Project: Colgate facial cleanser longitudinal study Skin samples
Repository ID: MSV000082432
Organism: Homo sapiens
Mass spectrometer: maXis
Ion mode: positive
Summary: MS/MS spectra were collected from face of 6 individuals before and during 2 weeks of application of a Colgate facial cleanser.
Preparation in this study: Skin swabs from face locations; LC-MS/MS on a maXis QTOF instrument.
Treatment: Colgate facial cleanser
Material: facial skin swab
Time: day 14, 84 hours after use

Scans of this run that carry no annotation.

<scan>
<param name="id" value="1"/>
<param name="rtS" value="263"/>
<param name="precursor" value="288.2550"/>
<mzs>171.112 175.101 186.194 197.045 222.226 235.212 243.072 246.103 249.145 250.225 252.231 253.235 254.240 263.046 270.214 270.242 271.222</mzs>
<intensities>7 28 19 13 55 18 17 16 18 14 100 31 18 23 18 46 23</intensities>
</scan>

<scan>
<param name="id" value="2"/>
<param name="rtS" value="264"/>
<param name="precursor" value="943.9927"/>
<mzs>175.073 177.051 206.100 207.068 209.079 230.136 238.111 294.177 302.177 387.188 389.153 393.229 409.212 429.248 440.130 451.137 484.143 512.301 521.144 534.159 592.157 629.058 641.216 717.526 768.156 837.304 911.396 943.996</mzs>
<intensities>8 16 12 11 10 11 11 11 11 8 10 12 10 12 12 8 14 10 10 10 10 9 9 11 8 9 8 100</intensities>
</scan>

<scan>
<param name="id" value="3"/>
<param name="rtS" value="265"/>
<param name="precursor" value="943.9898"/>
<mzs>139.112 159.080 191.071 193.086 199.150 227.081 264.077 265.091 269.153 305.183 354.195 397.130 433.906 443.021 446.178 454.102 490.142 545.159 554.265 613.106 664.320 686.835 799.687 851.298 903.058 922.469 929.246 943.985</mzs>
<intensities>12 10 20 12 29 16 10 17 11 14 14 15 11 8 17 15 16 14 11 12 15 8 11 9 10 14 10 100</intensities>
</scan>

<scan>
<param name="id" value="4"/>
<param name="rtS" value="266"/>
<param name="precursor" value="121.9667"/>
<mzs>95.058 103.954 121.966</mzs>
<intensities>10 11 100</intensities>
</scan>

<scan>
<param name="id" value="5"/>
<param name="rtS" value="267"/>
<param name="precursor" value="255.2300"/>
<mzs>95.088 97.065 99.082 105.067 115.071 139.109 143.098 145.015 154.165 157.125 158.124 179.170 185.151 197.191 205.035 211.096 219.200 220.207 228.130 237.148 237.223 239.223 248.999 252.232</mzs>
<intensities>29 48 23 23 5 48 40 31 26 24 18 21 26 39 19 32 43 18 24 30 100 32 23 26</intensities>
</scan>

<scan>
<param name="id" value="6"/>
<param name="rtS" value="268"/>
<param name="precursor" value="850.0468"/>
<mzs>145.100 157.097 175.982 193.078 248.919 249.084 267.009 273.146 326.131 327.203 337.203 409.124 451.967 475.299 500.300 503.971 522.552 533.301 543.333 543.953 543.992 563.960 656.990 675.975 808.005 809.013 846.495 850.051</mzs>
<intensities>6 6 6 6 7 6 6 7 6 6 6 7 11 5 8 7 7 7 7 13 6 7 7 19 100 14 6 60</intensities>
</scan>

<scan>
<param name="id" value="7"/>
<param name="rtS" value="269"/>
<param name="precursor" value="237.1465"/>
<mzs>105.037 127.115 170.939 178.120 178.166 237.146</mzs>
<intensities>12 12 11 21 14 100</intensities>
</scan>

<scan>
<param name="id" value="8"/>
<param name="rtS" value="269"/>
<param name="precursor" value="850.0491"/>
<mzs>133.084 153.056 157.100 185.947 227.918 227.940 228.191 233.084 235.970 236.965 238.936 315.121 388.982 433.945 441.989 451.963 452.960 540.335 561.020 563.955 597.385 655.976 675.975 793.178 807.996 808.947 809.004 850.048</mzs>
<intensities>7 6 10 7 6 8 6 6 5 5 7 6 7 10 6 8 6 7 6 7 5 9 26 5 100 6 26 25</intensities>
</scan>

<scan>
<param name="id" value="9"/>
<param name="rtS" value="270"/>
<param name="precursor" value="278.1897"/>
<mzs>109.098 149.021 173.073 178.014 179.096 223.015 233.128 251.063 260.114 261.200 273.139 278.186</mzs>
<intensities>5 24 15 18 22 23 17 43 19 40 34 100</intensities>
</scan>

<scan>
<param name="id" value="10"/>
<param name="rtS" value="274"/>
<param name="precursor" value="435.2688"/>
<mzs>149.025 165.048 201.121 223.141 234.152 250.996 261.078 261.151 287.119 290.151 291.198 305.822 315.180 317.193 321.202 321.251 329.214 335.236 339.941 353.205 373.150 391.194 401.227 415.227 417.253 431.066 433.251 435.270</mzs>
<intensities>13 14 14 11 13 23 16 21 11 21 10 17 12 19 12 9 13 11 16 9 16 20 7 10 16 9 24 100</intensities>
</scan>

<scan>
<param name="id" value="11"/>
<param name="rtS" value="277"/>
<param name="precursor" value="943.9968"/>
<mzs>179.069 181.123 214.152 216.088 240.232 263.218 269.149 278.143 293.126 298.228 301.107 325.116 330.142 343.290 344.295 345.292 365.276 366.300 392.200 417.174 419.212 450.165 462.282 569.222 603.393 643.216 830.770 943.986</mzs>
<intensities>19 26 21 18 80 16 20 21 18 19 18 25 17 55 35 19 85 21 26 18 18 25 28 17 21 19 25 100</intensities>
</scan>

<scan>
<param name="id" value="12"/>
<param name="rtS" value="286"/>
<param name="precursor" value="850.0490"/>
<mzs>167.067 216.159 228.910 299.924 319.935 320.915 391.938 543.954 563.976 583.975 675.983 808.002 809.004 810.012 850.051</mzs>
<intensities>3 2 3 3 3 2 2 5 4 3 12 100 13 4 36</intensities>
</scan>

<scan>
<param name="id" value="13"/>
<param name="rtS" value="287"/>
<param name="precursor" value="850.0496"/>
<mzs>245.939 299.930 319.926 359.947 451.954 523.965 543.962 655.981 675.980 808.002 809.004 810.010 850.056</mzs>
<intensities>4 3 2 2 2 2 6 4 12 100 15 3 21</intensities>
</scan>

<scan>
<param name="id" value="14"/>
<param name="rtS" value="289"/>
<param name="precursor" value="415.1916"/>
<mzs>85.031 125.102 127.946 132.106 135.083 170.153 175.106 179.081 187.140 219.099 240.232 251.176 301.089 314.672 315.132 317.127 333.140 334.147 351.152 369.161 370.163 371.165 387.174 388.162 392.184 399.084 412.325 413.285</mzs>
<intensities>7 5 5 5 5 5 6 6 7 6 8 6 7 6 35 12 27 8 100 52 41 11 14 5 16 7 6 8</intensities>
</scan>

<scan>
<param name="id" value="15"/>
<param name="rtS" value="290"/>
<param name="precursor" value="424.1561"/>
<mzs>93.070 105.068 165.046 179.928 205.026 208.089 210.099 223.092 227.053 239.131 243.037 252.096 283.117 302.080 315.136 316.135 329.161 330.157 333.138 351.152 353.022 358.098 366.116 392.120 406.308 409.027 422.260 424.159</mzs>
<intensities>6 6 6 7 9 6 7 7 5 6 8 7 6 29 58 18 10 10 10 8 6 5 6 6 8 6 7 100</intensities>
</scan>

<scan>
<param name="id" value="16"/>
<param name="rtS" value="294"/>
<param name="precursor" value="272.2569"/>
<mzs>97.104 110.103 135.115 213.118 230.214 256.259 270.735 272.255</mzs>
<intensities>10 15 12 13 10 12 6 100</intensities>
</scan>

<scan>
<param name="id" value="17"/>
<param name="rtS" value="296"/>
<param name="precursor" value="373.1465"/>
<mzs>136.921 147.066 149.055 154.937 177.124 190.952 229.149 242.176 247.156 267.230 283.154 291.086 305.122 309.105 310.235 311.183 320.258 327.109 329.123 344.826 345.128 346.127 350.129 351.157 352.180 355.196 363.135 368.147</mzs>
<intensities>31 13 18 27 11 31 17 16 14 16 14 15 13 32 12 12 11 100 15 12 73 12 30 12 13 13 41 22</intensities>
</scan>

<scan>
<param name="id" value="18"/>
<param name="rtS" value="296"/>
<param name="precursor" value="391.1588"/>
<mzs>98.982 101.058 107.084 113.966 124.120 137.097 149.030 150.020 161.096 167.037 176.973 190.955 199.077 229.940 239.147 245.115 246.207 253.000 304.163 308.183 313.194 327.108 329.016 329.110 350.128 368.142 386.106 386.139</mzs>
<intensities>33 21 23 25 33 37 55 26 24 29 27 43 22 100 32 49 22 30 33 22 22 30 31 47 22 38 35 25</intensities>
</scan>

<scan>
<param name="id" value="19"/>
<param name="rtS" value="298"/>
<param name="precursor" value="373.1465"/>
<mzs>91.055 125.134 147.061 149.059 160.090 172.943 190.956 207.164 210.888 210.966 229.065 250.994 268.248 293.209 296.193 309.269 317.200 327.117 332.107 344.881 345.124 348.875 350.131 351.156 368.146 369.140 371.174 371.280</mzs>
<intensities>18 15 12 35 13 23 31 12 24 22 17 12 11 15 18 16 11 100 12 22 75 12 19 12 28 24 14 23</intensities>
</scan>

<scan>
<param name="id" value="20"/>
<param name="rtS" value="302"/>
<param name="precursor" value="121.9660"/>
<mzs>105.069 121.966</mzs>
<intensities>15 100</intensities>
</scan>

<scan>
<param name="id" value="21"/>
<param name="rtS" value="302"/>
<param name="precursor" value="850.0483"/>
<mzs>121.065 221.963 230.920 245.942 253.976 259.161 269.949 277.905 339.946 340.922 359.942 378.164 431.955 451.954 500.993 543.963 564.007 564.253 629.037 668.040 675.985 695.023 695.988 771.114 807.997 809.022 846.473 850.044</mzs>
<intensities>5 4 4 4 4 8 5 5 5 6 4 5 7 11 4 4 4 4 4 5 10 5 4 6 100 21 5 27</intensities>
</scan>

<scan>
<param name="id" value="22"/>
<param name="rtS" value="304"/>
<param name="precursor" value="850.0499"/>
<mzs>151.073 201.163 261.951 267.995 268.991 294.243 299.934 309.965 339.936 348.981 350.971 351.148 359.949 362.173 409.975 411.921 451.949 510.235 563.961 571.317 583.971 675.974 676.974 677.987 808.005 809.011 810.002 850.050</mzs>
<intensities>4 7 4 5 4 5 4 4 4 4 5 4 5 4 4 4 3 3 5 4 4 14 4 6 100 15 5 41</intensities>
</scan>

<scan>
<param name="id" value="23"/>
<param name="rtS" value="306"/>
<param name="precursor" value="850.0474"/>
<mzs>175.990 237.940 254.977 258.955 299.164 299.921 319.930 337.944 348.972 391.931 399.264 431.949 489.257 524.965 539.311 543.956 544.962 563.974 635.972 655.965 675.976 694.002 695.982 807.996 808.122 808.999 847.505 850.046</mzs>
<intensities>4 3 3 3 4 3 4 3 3 4 4 4 3 3 3 6 3 6 3 3 14 4 7 100 3 20 3 38</intensities>
</scan>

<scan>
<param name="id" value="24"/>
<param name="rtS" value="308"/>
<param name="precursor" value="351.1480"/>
<mzs>123.078 180.098 183.172 189.128 222.143 224.944 225.092 273.177 274.098 275.198 294.114 307.990 335.257 343.156</mzs>
<intensities>12 18 100 15 8 12 14 12 11 13 11 6 9 14</intensities>
</scan>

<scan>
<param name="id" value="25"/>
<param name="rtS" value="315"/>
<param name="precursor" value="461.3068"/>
<mzs>99.115 111.115 128.110 176.067 179.073 182.137 186.164 186.934 193.233 194.940 212.137 228.136 267.121 268.265 269.262 328.824 359.176 371.142 396.197 396.989 397.164 409.275 417.140 423.165 459.263 459.376 461.304</mzs>
<intensities>7 14 6 7 9 5 18 2 2 6 7 5 5 19 6 2 9 7 4 10 2 6 5 5 5 6 100</intensities>
</scan>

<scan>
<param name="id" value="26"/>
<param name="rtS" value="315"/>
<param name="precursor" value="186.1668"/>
<mzs>86.056 93.074 114.090 122.083 128.106 129.123 142.120 156.139 167.138 168.137 169.089 169.138 180.164 182.149 184.164 186.165</mzs>
<intensities>9 11 6 9 80 2 40 11 7 7 10 7 9 8 12 100</intensities>
</scan>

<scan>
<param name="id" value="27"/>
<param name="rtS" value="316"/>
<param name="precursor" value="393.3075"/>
<mzs>109.101 124.023 149.029 195.113 220.099 229.153 268.255 290.247 292.242 333.219 335.304 336.299 377.258 386.141 393.304</mzs>
<intensities>9 11 10 6 9 4 5 9 6 3 20 10 7 5 100</intensities>
</scan>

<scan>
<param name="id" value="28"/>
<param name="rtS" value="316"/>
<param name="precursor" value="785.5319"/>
<mzs>97.098 143.083 169.097 230.241 253.113 268.263 269.261 270.089 281.197 298.268 307.150 312.882 330.296 353.042 371.323 372.331 373.327 377.261 381.232 392.205 401.212 408.215 411.279 464.183 474.906 487.307 511.216 696.437</mzs>
<intensities>9 8 6 5 5 100 21 4 5 5 4 6 8 3 92 9 18 6 9 5 5 12 5 7 3 5 6 3</intensities>
</scan>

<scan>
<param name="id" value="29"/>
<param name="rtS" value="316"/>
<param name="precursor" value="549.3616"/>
<mzs>97.102 111.114 171.082 183.114 193.119 197.072 202.145 207.126 213.122 225.159 259.936 263.169 277.083 297.238 331.182 369.149 379.213 397.178 426.180 435.064 449.289 470.977 531.398 547.288 547.371 549.362</mzs>
<intensities>15 7 7 2 11 9 9 5 4 7 7 11 2 5 7 9 5 5 8 3 4 6 5 7 4 100</intensities>
</scan>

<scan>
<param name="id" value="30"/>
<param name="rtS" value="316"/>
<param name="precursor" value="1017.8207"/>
<mzs>163.109 268.260 269.268 322.116 331.194 358.186 360.190 371.326 372.328 373.329 375.170 436.292 467.145 469.172 488.184 535.393 561.277 598.337 619.307 627.199 633.366 737.480 741.647 742.572 742.645 743.619 744.666 762.215</mzs>
<intensities>2 100 28 6 4 3 3 87 23 15 4 6 3 3 3 6 5 6 3 3 3 3 63 3 18 5 3 3</intensities>
</scan>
